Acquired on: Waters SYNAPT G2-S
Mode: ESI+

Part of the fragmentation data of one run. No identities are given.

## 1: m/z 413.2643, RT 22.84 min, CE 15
      m/e        RA
===================
 413.2584        98
 387.3942        62
 380.8118        55
 380.7924        48
 355.7935        55
 352.8113        52
 351.7886        92
 340.8815        50
 336.7549       100
 324.8225        52
 297.9167        48
 295.8086        81
 293.8201        58
 290.7652        60
 290.2642        73
 288.7872        58
 287.7581        75
 286.9117        55
 285.8594        90
 284.9549        73
 284.8459        73
 283.8200        67
 281.8038        52
 278.7972        52
 278.2488        65
 276.9285        48
 264.8016        95
 246.8139        98
 239.8342        80
 239.7873        50
 224.0495        83
 213.8610        50
 209.0445        65
 207.9754        90
 175.8335        50
 141.8638        47

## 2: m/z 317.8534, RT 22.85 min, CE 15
      m/e        RA
===================
 280.8424        43
 279.8596        56
 278.8323        43
 275.8878        26
 263.2915        26
 245.8602        38
 239.0914        38
 234.8579        38
 218.8697        51
 218.8374        44
 215.8321        59
 213.8312        25
 211.8502        77
 202.0382       100
 197.1042        97
 196.1660        38
 190.8783        26
 188.9213        59
 188.8383        25
 148.8389        25
 145.9018        43
 134.0350        38

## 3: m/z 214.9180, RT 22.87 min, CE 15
      m/e        RA
===================
 205.0331        27
 203.0364        21
 180.0520        40
 177.0823        43
 149.9053        21
 140.9159       100
 138.0948        24
 135.1243        40
 129.9503        43
 116.9303        30

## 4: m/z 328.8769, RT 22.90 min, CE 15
      m/e        RA
===================
 305.8578        29
 293.8297        15
 290.8530        16
 289.8619        15
 289.8437        17
 287.8559        75
 282.8721        16
 273.0646        15
 270.8494        35
 270.8364        14
 269.8858        13
 269.8453        13
 266.8409        21
 262.8752        15
 252.9388        16
 249.8314       100
 247.8732        17
 229.8254        16
 228.8696        13
 224.8594        12
 220.8762        21
 218.8432        22
 217.8423        15
 213.8506        12
 210.8414        14
 209.8743        27
 207.8443        16
 206.8342        13
 200.8836        19
 194.8948        19
 186.8280        13
 179.8479        14
 171.8570        17
 158.9295        28
 116.9299        29
 102.9248        26

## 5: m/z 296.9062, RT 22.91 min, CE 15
      m/e        RA
===================
 284.1107        28
 278.8982        18
 261.8520        13
 235.8750        17
 235.8331        12
 229.8992        14
 228.8934        27
 220.8985        14
 217.8635        12
 216.8360        15
 210.8706        16
 209.8716       100
 209.8177        14
 203.9986        17
 194.8806        12
 193.8724        15
 189.8671        38
 188.9964        12
 187.8534        15
 179.9348        13
 173.8742        19
 173.8555        12
 172.8698        20
 172.8602        17
 172.1296        14
 171.8941        13
 171.8593        82
 171.8515        12
 168.9225        11
 168.0902        11
 152.9042        26
 144.9298        15
 144.8653        12
 134.9436        53
 127.8882        20
 118.1382        11

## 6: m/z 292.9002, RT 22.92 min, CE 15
      m/e        RA
===================
 277.9051        36
 277.8480        36
 260.8877        48
 258.8951       100
 255.8813        44
 240.8893        31
 240.8663        34
 234.8758        23
 233.9055        31
 232.8368        30
 224.9118        27
 216.8295        38
 211.9341        32
 210.8801        55
 209.8750        65
 208.9372        22
 206.9380        29
 206.9018        39
 205.8905        25
 204.8870        29
 202.8927        25
 200.9029        29
 192.9949        30
 192.8746        27
 192.8685        31
 191.8662        23
 189.9863        47
 185.8839        44
 184.8789        29
 182.8927        25
 175.8829        61
 162.9159        62
 157.8932        70
 156.9443        23
 155.0771        43
 113.8754        26

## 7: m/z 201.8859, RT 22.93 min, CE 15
      m/e        RA
===================
 167.9205        93
 162.8733        37
 157.1087        71
 146.0715        41
 145.9117       100
 144.9021        90
 143.0690        68
 136.0626        37
 130.9237        37
 129.1393        56
 116.9323        63
 112.1077        49

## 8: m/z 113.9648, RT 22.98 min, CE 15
      m/e        RA
===================
 104.6839       100

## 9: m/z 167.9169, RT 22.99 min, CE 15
      m/e        RA
===================
 133.9030        68
 122.9564       100
 118.9240        43
 116.9328        59

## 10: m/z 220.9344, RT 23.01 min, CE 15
      m/e        RA
===================
 205.0615        28
 191.0058        68
 185.2043       100
 180.9594        30
 178.9131        41
 177.8628        36
 177.0452        22
 171.0282        48
 167.9209        29
 152.0587        33
 151.9213        61
 150.9154        32
 148.9072        35
 138.9627        39
 134.9123        36
 133.9431        23
 133.9143        99
 129.9055        29
 116.0571        32
 115.0540        38
 112.9136        90
 100.9916        28

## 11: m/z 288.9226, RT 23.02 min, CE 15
      m/e        RA
===================
 270.9118        35
 254.8581        24
 254.8440        24
 251.8974        32
 247.8956        56
 247.8815        33
 232.9138        38
 227.8873        24
 216.8987        26
 212.8869        30
 212.8716        39
 211.8632        49
 210.8797        66
 210.8726        76
 202.8942        43
 201.8450       100
 200.9254        29
 199.8719        37
 197.1351        41
 196.9482        30
 193.8738        27
 192.0943        28
 191.0375        48
 189.8716        38
 188.2273        23
 186.8991        54
 178.1481        39
 172.8693        36
 172.8646        88
 165.1057        26
 158.9222        28
 158.8695        28
 128.8690        62
 117.9631        33
 116.9322        44
 114.0572        28

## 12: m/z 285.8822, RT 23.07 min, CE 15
      m/e        RA
===================
 251.7568         5
 250.8990        16
 247.8863         5
 244.9085         5
 243.9023         7
 229.8773        12
 228.0432         7
 227.8847        15
 222.8639         4
 212.8811         6
 212.8662         8
 211.8683        10
 210.8759        12
 210.1982         5
 209.8748       100
 208.8909        10
 207.9928         5
 207.8799         9
 207.8730         5
 202.9182         4
 195.8870        10
 192.8828         4
 192.8702        10
 188.9173         5
 187.8651         8
 187.8322         9
 186.9110         4
 178.8955         8
 172.8669         6
 168.8766         4
 155.8576         9
 140.9572         7
 140.9178         5
 132.9067         8
 128.8710        10
 100.9543         5
